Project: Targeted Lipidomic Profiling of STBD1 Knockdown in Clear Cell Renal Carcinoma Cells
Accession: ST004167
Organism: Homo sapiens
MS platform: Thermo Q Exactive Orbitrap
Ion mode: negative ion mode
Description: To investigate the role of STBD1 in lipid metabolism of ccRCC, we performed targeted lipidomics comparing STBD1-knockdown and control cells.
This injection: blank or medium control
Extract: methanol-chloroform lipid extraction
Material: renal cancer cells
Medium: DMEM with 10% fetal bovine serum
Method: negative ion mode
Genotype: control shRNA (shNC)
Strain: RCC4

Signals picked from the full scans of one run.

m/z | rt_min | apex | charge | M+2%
789.725 | 14.80 | 1.2e5 | - | -
248.978 | 14.80 | 6.8e4 | - | -
710.668 | 14.80 | 5.6e4 | - | -
700.639 | 14.80 | 4.8e4 | - | -
791.724 | 14.80 | 4.1e4 | - | -
817.747 | 14.80 | 3.7e4 | - | -
918.718 | 14.80 | 2.9e4 | 1 | -
248.986 | 14.80 | 2.6e4 | - | -
663.847 | 14.80 | 2.3e4 | - | -
988.772 | 14.80 | 1.8e4 | - | -
438.875 | 14.80 | 1.7e4 | - | -
970.749 | 14.80 | 1.6e4 | - | -
948.775 | 14.80 | 1.3e4 | - | -
1013.723 | 14.80 | 1.1e4 | - | -
314.242 | 14.80 | 1.1e4 | - | -
944.733 | 14.82 | 6.7e4 | 1 | 25
674.485 | 14.82 | 1.4e4 | - | -
712.840 | 14.82 | 1.3e4 | - | -
770.679 | 14.82 | 1.3e4 | - | -
938.760 | 14.82 | 1.2e4 | - | -
670.628 | 14.85 | 4.5e4 | - | -
766.787 | 14.85 | 1.1e4 | - | -
297.171 | 14.88 | 1.3e4 | - | -
774.676 | 14.90 | 6.2e4 | - | -
836.644 | 14.90 | 6.0e4 | - | -
924.670 | 14.90 | 3.5e4 | 1 | -
605.889 | 14.90 | 2.9e4 | - | -
1012.721 | 14.90 | 2.3e4 | - | -
556.877 | 14.90 | 1.7e4 | - | -
209.082 | 14.90 | 1.2e4 | - | -
1080.710 | 14.90 | 1.1e4 | - | -
614.839 | 14.90 | 1.0e4 | - | -
756.588 | 14.93 | 5.2e4 | - | -
804.577 | 14.93 | 2.1e4 | 1 | -
241.108 | 14.93 | 1.6e4 | - | -
501.861 | 14.96 | 1.2e4 | - | -
562.824 | 15.01 | 1.7e4 | - | -
443.898 | 15.01 | 1.2e4 | - | -
390.903 | 15.01 | 1.0e4 | - | -
630.812 | 15.04 | 1.6e4 | - | -
710.826 | 15.04 | 1.1e4 | - | -
219.878 | 15.04 | 1.1e4 | - | -
982.784 | 15.07 | 4.4e4 | - | -
850.785 | 15.07 | 2.2e4 | - | -
395.909 | 15.07 | 1.2e4 | - | -
530.868 | 15.07 | 1.0e4 | - | -
1008.800 | 15.09 | 2.4e4 | - | -
1371.934 | 15.09 | 1.5e4 | 1 | -
394.853 | 15.09 | 1.2e4 | - | -
741.674 | 15.15 | 4.5e4 | 1 | -
1397.949 | 15.15 | 3.5e4 | 1 | 44
784.696 | 15.15 | 3.4e4 | - | -
794.726 | 15.15 | 2.8e4 | - | -
1419.931 | 15.15 | 1.6e4 | - | -
731.834 | 15.15 | 1.4e4 | - | -
842.789 | 15.15 | 1.2e4 | - | -
496.833 | 15.15 | 1.2e4 | - | -
758.681 | 15.18 | 7.0e4 | - | -
768.709 | 15.18 | 5.0e4 | - | -
647.860 | 15.18 | 1.1e4 | - | -
501.825 | 15.18 | 1.1e4 | - | -
312.885 | 15.18 | 1.0e4 | - | -
1423.967 | 15.20 | 4.7e4 | 1 | 46
1445.948 | 15.20 | 2.5e4 | 1 | -
763.577 | 15.20 | 1.2e4 | - | -
463.897 | 15.20 | 1.1e4 | - | -
799.822 | 15.20 | 1.0e4 | - | -
756.665 | 15.23 | 4.5e4 | - | -
736.684 | 15.23 | 2.4e4 | - | -
226.962 | 15.23 | 1.6e4 | - | -
698.799 | 15.23 | 1.4e4 | - | -
449.856 | 15.23 | 1.4e4 | - | -
1465.971 | 15.23 | 1.2e4 | - | -
488.885 | 15.23 | 1.2e4 | - | -
272.232 | 15.23 | 1.1e4 | - | -
830.762 | 15.23 | 1.1e4 | - | -
253.181 | 15.26 | 1.0e4 | - | -
699.497 | 15.28 | 1.3e4 | - | -
209.833 | 15.28 | 1.2e4 | - | -
313.202 | 15.28 | 1.1e4 | - | -
754.743 | 15.28 | 1.1e4 | - | -
1449.981 | 15.31 | 4.4e4 | 1 | -
1471.963 | 15.31 | 2.0e4 | 1 | -
1265.983 | 15.31 | 1.5e4 | - | -
1042.816 | 15.31 | 1.3e4 | - | -
315.878 | 15.31 | 1.1e4 | - | -
851.788 | 15.34 | 1.7e4 | - | -
715.454 | 15.34 | 1.6e4 | - | -
340.941 | 15.34 | 1.3e4 | - | -
564.821 | 15.34 | 1.2e4 | - | -
597.857 | 15.34 | 1.2e4 | - | -
426.849 | 15.34 | 1.2e4 | - | -
595.860 | 15.36 | 2.7e4 | - | -
684.757 | 15.36 | 1.4e4 | - | -
618.768 | 15.36 | 1.3e4 | - | -
720.791 | 15.36 | 1.2e4 | - | -
840.790 | 15.39 | 1.9e4 | - | -
1437.980 | 15.39 | 1.6e4 | 1 | -
743.485 | 15.39 | 1.2e4 | - | -
420.898 | 15.42 | 1.2e4 | - | -
454.928 | 15.42 | 1.1e4 | - | -
519.840 | 15.42 | 1.1e4 | - | -
946.748 | 15.44 | 1.9e4 | 1 | -
1411.966 | 15.44 | 1.4e4 | - | -
207.066 | 15.44 | 1.2e4 | - | -
579.872 | 15.44 | 1.2e4 | - | -
1565.964 | 15.44 | 1.2e4 | - | -
579.841 | 15.44 | 1.1e4 | - | -
1421.948 | 15.47 | 3.8e4 | 1 | -
1373.947 | 15.47 | 3.4e4 | 1 | -
782.725 | 15.47 | 3.4e4 | - | -
973.767 | 15.47 | 1.4e4 | - | -
240.871 | 15.47 | 1.4e4 | - | -
1489.935 | 15.47 | 1.3e4 | - | -
433.875 | 15.47 | 1.2e4 | - | -
647.860 | 15.47 | 1.1e4 | - | -
285.171 | 15.47 | 1.1e4 | - | -
362.167 | 15.47 | 1.1e4 | - | -
1399.964 | 15.50 | 1.0e5 | 1 | 41
431.260 | 15.50 | 1.8e4 | - | -
832.760 | 15.50 | 1.4e4 | - | -
1447.963 | 15.52 | 8.4e4 | 1 | -
1515.949 | 15.52 | 2.3e4 | 1 | -
802.485 | 15.52 | 1.3e4 | - | -
657.888 | 15.52 | 1.0e4 | - | -
297.171 | 15.55 | 1.2e4 | - | -
211.061 | 15.55 | 1.1e4 | - | -
225.149 | 15.58 | 1.9e4 | - | -
307.852 | 15.58 | 1.4e4 | - | -
404.882 | 15.58 | 1.1e4 | - | -
1473.980 | 15.60 | 6.4e4 | 1 | -
1541.966 | 15.60 | 2.9e4 | 1 | -
255.124 | 15.60 | 1.4e4 | - | -
453.941 | 15.60 | 1.1e4 | - | -
271.155 | 15.63 | 1.3e4 | - | -
740.846 | 15.63 | 1.1e4 | - | -
383.865 | 15.63 | 1.1e4 | - | -
1413.981 | 15.66 | 3.6e4 | 1 | -
1479.013 | 15.66 | 3.1e4 | - | -
1435.963 | 15.66 | 1.1e4 | 1 | -
752.715 | 15.68 | 3.6e4 | - | -
1462.984 | 15.68 | 2.0e4 | - | -
1499.993 | 15.68 | 1.2e4 | - | -
947.771 | 15.68 | 1.2e4 | - | -
508.877 | 15.68 | 1.1e4 | - | -
632.809 | 15.68 | 1.1e4 | - | -
1439.996 | 15.71 | 3.7e4 | 1 | 63
636.828 | 15.73 | 5.2e4 | - | -
493.853 | 15.73 | 1.2e4 | - | -
451.853 | 15.73 | 1.1e4 | - | -
267.848 | 15.76 | 2.3e4 | - | -
299.002 | 15.76 | 1.4e4 | - | -
253.181 | 15.76 | 1.0e4 | - | -
281.854 | 15.76 | 1.0e4 | - | -
1401.979 | 15.79 | 1.2e5 | 1 | 37
1423.962 | 15.79 | 5.1e4 | 1 | -
1375.964 | 15.79 | 3.5e4 | 1 | 49
317.831 | 15.79 | 2.5e4 | - | -
1507.939 | 15.79 | 1.8e4 | 1 | 101
1491.952 | 15.79 | 1.7e4 | - | -
220.877 | 15.79 | 1.6e4 | - | -
1653.943 | 15.79 | 1.3e4 | - | -
461.882 | 15.79 | 1.3e4 | - | -
702.516 | 15.79 | 1.1e4 | - | -
1517.966 | 15.81 | 4.9e4 | 1 | -
265.851 | 15.81 | 3.3e4 | - | -
1585.953 | 15.81 | 3.2e4 | 1 | -
796.598 | 15.81 | 2.9e4 | - | -
562.150 | 15.81 | 2.0e4 | - | -
232.915 | 15.81 | 1.7e4 | - | -
474.310 | 15.81 | 1.6e4 | - | -
493.242 | 15.81 | 1.6e4 | - | -
1397.947 | 15.81 | 1.5e4 | - | -
438.874 | 15.81 | 1.3e4 | - | -
212.785 | 15.81 | 1.3e4 | - | -
230.956 | 15.81 | 1.2e4 | - | -
251.092 | 15.81 | 1.1e4 | - | -
281.140 | 15.81 | 1.1e4 | - | -
342.237 | 15.81 | 1.1e4 | - | -
219.845 | 15.84 | 1.1e5 | - | -
805.624 | 15.84 | 7.2e4 | 1 | -
1543.983 | 15.84 | 5.5e4 | 1 | -
1457.022 | 15.84 | 5.4e4 | 1 | -
795.596 | 15.84 | 3.0e4 | - | -
1533.951 | 15.84 | 2.3e4 | 1 | 101
1611.968 | 15.84 | 2.0e4 | 1 | -
1576.927 | 15.84 | 1.4e4 | - | -
253.145 | 15.84 | 1.3e4 | - | -
309.171 | 15.84 | 1.0e4 | - | -
325.203 | 15.87 | 1.3e4 | - | -
299.187 | 15.87 | 1.2e4 | - | -
210.077 | 15.87 | 1.2e4 | - | -
207.066 | 15.87 | 1.1e4 | - | -
1481.030 | 15.89 | 4.4e4 | 1 | -
1503.014 | 15.89 | 1.1e4 | - | -
519.840 | 15.89 | 1.1e4 | - | -
1083.878 | 15.92 | 1.7e4 | - | -
358.861 | 15.92 | 1.5e4 | - | -
212.911 | 15.92 | 1.4e4 | - | -
489.278 | 15.92 | 1.2e4 | - | -
633.822 | 15.92 | 1.1e4 | - | -
1092.902 | 15.95 | 3.9e4 | 1 | -
1415.997 | 15.95 | 2.1e4 | 1 | -
1463.994 | 15.95 | 2.0e4 | 1 | 64
1110.894 | 15.95 | 1.5e4 | - | -
272.231 | 15.95 | 1.4e4 | - | -
1468.026 | 15.95 | 1.3e4 | - | -
289.932 | 15.95 | 1.2e4 | - | -
1442.012 | 15.97 | 5.3e4 | 1 | 49
315.834 | 15.97 | 3.0e4 | - | -
443.302 | 15.97 | 1.3e4 | - | -
266.152 | 15.97 | 1.3e4 | - | -
832.759 | 16.00 | 1.3e4 | - | -
920.714 | 16.03 | 1.2e4 | - | -
647.860 | 16.03 | 1.0e4 | - | -
380.272 | 16.03 | 1.0e4 | - | -
743.485 | 16.06 | 1.6e4 | - | -
1478.008 | 16.08 | 9.8e4 | 1 | 43
1425.979 | 16.08 | 7.4e4 | 1 | -
1452.997 | 16.08 | 5.0e4 | - | -
1377.981 | 16.08 | 4.3e4 | 1 | -
1493.967 | 16.08 | 3.0e4 | 1 | -
325.863 | 16.08 | 2.3e4 | - | -
1536.970 | 16.08 | 2.2e4 | - | -
328.169 | 16.08 | 1.9e4 | - | -
1519.980 | 16.08 | 1.9e4 | 1 | -
1399.961 | 16.08 | 1.8e4 | - | -
329.234 | 16.08 | 1.4e4 | - | -
1535.964 | 16.08 | 1.4e4 | - | -
221.082 | 16.08 | 1.3e4 | - | -
514.164 | 16.08 | 1.1e4 | - | -
824.771 | 16.11 | 3.5e4 | - | -
780.746 | 16.11 | 3.5e4 | - | -
1545.998 | 16.11 | 2.5e4 | 1 | 42
279.857 | 16.11 | 2.1e4 | - | -
770.717 | 16.11 | 2.1e4 | - | -
652.802 | 16.11 | 1.4e4 | - | -
1510.951 | 16.11 | 1.1e4 | - | -
303.145 | 16.11 | 1.1e4 | - | -
653.818 | 16.14 | 1.7e4 | - | -
741.862 | 16.14 | 1.2e4 | - | -
494.819 | 16.14 | 1.1e4 | - | -
552.121 | 16.16 | 1.9e4 | - | -
554.117 | 16.16 | 1.4e4 | - | -
564.146 | 16.16 | 1.2e4 | - | -
587.828 | 16.16 | 1.1e4 | - | -
698.799 | 16.19 | 1.2e4 | - | -
1445.028 | 16.19 | 1.2e4 | - | -
730.818 | 16.19 | 1.2e4 | - | -
1418.011 | 16.22 | 1.6e4 | - | -
247.119 | 16.25 | 3.3e4 | - | -
223.839 | 16.25 | 1.8e4 | - | -
209.082 | 16.25 | 1.5e4 | - | -
230.956 | 16.25 | 1.4e4 | - | -
205.050 | 16.25 | 1.4e4 | - | -
317.966 | 16.25 | 1.4e4 | - | -
225.077 | 16.25 | 1.3e4 | - | -
428.846 | 16.25 | 1.2e4 | - | -
232.932 | 16.25 | 1.1e4 | - | -
390.881 | 16.25 | 1.1e4 | - | -
269.212 | 16.27 | 9.1e4 | - | -
361.163 | 16.27 | 8.9e4 | - | -
256.955 | 16.27 | 5.2e4 | - | -
239.903 | 16.27 | 3.8e4 | - | -
378.154 | 16.27 | 3.0e4 | - | -
241.144 | 16.27 | 2.8e4 | - | -
648.470 | 16.27 | 2.7e4 | - | -
267.197 | 16.27 | 2.3e4 | - | -
1095.918 | 16.27 | 2.3e4 | - | -
231.871 | 16.27 | 2.3e4 | - | -
402.885 | 16.27 | 2.2e4 | - | -
368.268 | 16.27 | 2.1e4 | - | -
275.880 | 16.27 | 1.8e4 | - | -
345.192 | 16.27 | 1.8e4 | - | -
207.066 | 16.27 | 1.7e4 | - | -
227.165 | 16.27 | 1.5e4 | - | -
277.145 | 16.27 | 1.5e4 | - | -
202.116 | 16.27 | 1.3e4 | - | -
258.774 | 16.27 | 1.2e4 | - | -
217.144 | 16.27 | 1.2e4 | - | -
360.858 | 16.27 | 1.1e4 | - | -
1565.964 | 16.27 | 1.0e4 | - | -
215.165 | 16.30 | 2.6e4 | - | -
426.848 | 16.30 | 1.4e4 | - | -
275.114 | 16.30 | 1.3e4 | - | -
317.161 | 16.30 | 1.1e4 | - | -
1459.046 | 16.32 | 5.5e4 | 1 | -
565.835 | 16.32 | 1.5e4 | - | -
359.208 | 16.32 | 1.4e4 | - | -
221.082 | 16.32 | 1.3e4 | - | -
299.186 | 16.32 | 1.2e4 | - | -
571.870 | 16.32 | 1.2e4 | - | -
281.249 | 16.32 | 1.2e4 | - | -
506.861 | 16.32 | 1.2e4 | - | -
1432.028 | 16.35 | 1.0e5 | 1 | 39
1407.014 | 16.35 | 1.9e4 | - | -
714.845 | 16.38 | 5.8e4 | - | -
358.861 | 16.38 | 1.3e4 | - | -
718.856 | 16.41 | 1.7e4 | - | -
239.165 | 16.41 | 1.2e4 | - | -
395.909 | 16.41 | 1.0e4 | - | -
315.834 | 16.43 | 3.1e4 | - | -
830.763 | 16.43 | 1.7e4 | - | -
808.776 | 16.43 | 1.4e4 | - | -
752.745 | 16.43 | 1.1e4 | - | -
799.821 | 16.43 | 1.0e4 | - | -
368.872 | 16.43 | 1.0e4 | - | -
580.866 | 16.46 | 4.6e4 | - | -
716.842 | 16.46 | 2.3e4 | - | -
414.805 | 16.46 | 1.7e4 | - | -
662.831 | 16.46 | 1.5e4 | - | -
730.819 | 16.46 | 1.3e4 | - | -
630.813 | 16.46 | 1.2e4 | - | -
507.814 | 16.46 | 1.1e4 | - | -
636.828 | 16.49 | 6.0e4 | - | -
628.796 | 16.49 | 3.2e4 | - | -
548.783 | 16.49 | 2.2e4 | - | -
632.808 | 16.49 | 1.3e4 | - | -
692.853 | 16.49 | 1.3e4 | - | -
516.827 | 16.49 | 1.2e4 | - | -
584.814 | 16.49 | 1.2e4 | - | -
281.176 | 16.49 | 1.1e4 | - | -
343.249 | 16.51 | 1.6e4 | - | -
643.851 | 16.51 | 1.2e4 | - | -
908.778 | 16.51 | 1.2e4 | - | -
822.730 | 16.51 | 1.2e4 | - | -
362.167 | 16.51 | 1.2e4 | - | -
825.767 | 16.51 | 1.2e4 | - | -
684.758 | 16.54 | 1.5e4 | - | -
1134.883 | 16.54 | 1.3e4 | - | -
268.801 | 16.54 | 1.3e4 | - | -
297.869 | 16.54 | 1.2e4 | - | -
1465.969 | 16.54 | 1.1e4 | - | -
786.843 | 16.54 | 1.0e4 | - | -
527.872 | 16.57 | 2.8e4 | - | -
616.770 | 16.57 | 1.7e4 | - | -
589.901 | 16.57 | 1.6e4 | - | -
673.875 | 16.57 | 1.6e4 | - | -
741.863 | 16.57 | 1.0e4 | - | -
1461.064 | 16.59 | 2.6e4 | - | -
239.129 | 16.59 | 2.6e4 | - | -
248.985 | 16.59 | 2.5e4 | - | -
255.197 | 16.59 | 1.8e4 | - | -
834.798 | 16.59 | 1.7e4 | - | -
500.853 | 16.62 | 8.6e4 | 1 | -
490.824 | 16.62 | 3.9e4 | - | -
225.113 | 16.62 | 1.9e4 | - | -
381.868 | 16.62 | 1.7e4 | - | -
382.284 | 16.62 | 1.6e4 | - | -
283.155 | 16.62 | 1.2e4 | - | -
434.863 | 16.65 | 6.4e4 | - | -
570.838 | 16.65 | 5.3e4 | - | -
482.792 | 16.65 | 2.3e4 | - | -
517.843 | 16.65 | 2.0e4 | - | -
519.840 | 16.65 | 1.6e4 | - | -
620.763 | 16.65 | 1.1e4 | - | -
568.840 | 16.67 | 7.8e4 | - | -
704.815 | 16.67 | 5.2e4 | - | -
492.821 | 16.67 | 4.0e4 | - | -
626.799 | 16.67 | 3.7e4 | - | -
648.854 | 16.67 | 3.1e4 | - | -
772.803 | 16.67 | 3.0e4 | - | -
774.801 | 16.67 | 2.5e4 | - | -
585.831 | 16.67 | 1.9e4 | - | -
676.727 | 16.67 | 1.3e4 | - | -
564.821 | 16.67 | 1.1e4 | - | -
496.833 | 16.67 | 1.0e4 | - | -
502.850 | 16.70 | 5.6e4 | - | -
638.825 | 16.70 | 3.9e4 | - | -
558.812 | 16.70 | 3.7e4 | - | -
877.664 | 16.70 | 2.8e4 | 1 | -
696.784 | 16.70 | 2.7e4 | - | -
706.812 | 16.70 | 2.7e4 | - | -
762.774 | 16.70 | 2.4e4 | - | -
449.856 | 16.70 | 2.2e4 | - | -
764.772 | 16.70 | 2.0e4 | - | -
754.742 | 16.70 | 1.9e4 | - | -
653.818 | 16.70 | 1.5e4 | - | -
383.865 | 16.70 | 1.4e4 | - | -
579.873 | 16.70 | 1.3e4 | - | -
221.842 | 16.73 | 7.3e4 | - | -
550.780 | 16.73 | 2.6e4 | - | -
494.106 | 16.73 | 2.4e4 | - | -
255.922 | 16.73 | 1.7e4 | - | -
211.061 | 16.73 | 1.3e4 | - | -
221.154 | 16.76 | 6.0e4 | - | -
243.196 | 16.76 | 3.2e4 | - | -
341.270 | 16.76 | 1.8e4 | - | -
297.207 | 16.76 | 1.7e4 | - | -
251.092 | 16.76 | 1.7e4 | - | -
233.930 | 16.76 | 1.7e4 | - | -
493.853 | 16.76 | 1.6e4 | - | -
237.108 | 16.76 | 1.6e4 | - | -
275.114 | 16.76 | 1.5e4 | - | -
297.171 | 16.76 | 1.5e4 | - | -
322.914 | 16.76 | 1.3e4 | - | -
522.196 | 16.76 | 1.2e4 | - | -
237.077 | 16.76 | 1.1e4 | - | -
342.237 | 16.76 | 1.0e4 | - | -
385.939 | 16.78 | 3.0e4 | - | -
